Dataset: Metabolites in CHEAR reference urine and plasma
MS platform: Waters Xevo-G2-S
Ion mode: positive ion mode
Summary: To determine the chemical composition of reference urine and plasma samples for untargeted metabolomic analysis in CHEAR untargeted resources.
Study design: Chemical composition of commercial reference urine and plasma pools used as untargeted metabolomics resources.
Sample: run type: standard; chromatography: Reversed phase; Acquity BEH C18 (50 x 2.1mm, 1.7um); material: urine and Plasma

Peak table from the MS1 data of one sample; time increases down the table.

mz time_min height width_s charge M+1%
306.856 3.92 2.9e2 10 - -
588.560 3.92 2.3e2 14 - -
359.235 3.92 2.2e2 12 - -
372.887 3.94 4.7e2 5 - -
182.189 3.94 4.5e2 12 - -
131.527 3.94 3.1e2 9 - -
149.080 3.94 2.6e2 5 - -
452.783 3.94 2.2e2 8 - -
215.131 3.94 2.0e2 8 - -
178.126 3.94 1.8e2 5 - -
527.850 3.95 5.1e2 7 - -
572.839 3.95 3.9e2 8 - -
274.053 3.95 2.5e2 10 - -
141.984 3.97 6.2e2 14 - -
344.227 3.97 4.5e2 16 - -
112.020 3.97 4.1e2 10 - -
352.859 3.97 3.5e2 9 - -
481.273 3.97 2.4e2 8 - -
389.244 3.97 2.2e2 6 - -
174.085 3.99 7.2e2 7 - -
195.994 3.99 6.4e2 13 - -
184.985 3.99 6.3e2 5 - -
110.526 3.99 5.9e2 11 - -
284.872 3.99 5.8e2 22 - -
130.531 3.99 4.4e2 14 - -
134.065 3.99 4.3e2 21 - -
384.807 3.99 4.0e2 5 - -
130.065 3.99 3.2e2 10 - -
131.165 3.99 2.8e2 7 - -
224.987 3.99 2.4e2 5 - -
525.293 3.99 2.1e2 9 - -
89.507 4.00 6.0e2 23 - -
193.927 4.00 5.4e2 14 - -
167.006 4.00 2.9e2 5 - -
448.363 4.00 2.6e2 11 - -
185.107 4.00 2.2e2 11 - -
520.333 4.00 2.0e2 10 - -
546.761 4.00 1.8e2 8 - -
406.331 4.02 7.2e2 6 - -
173.078 4.02 6.1e2 41 - -
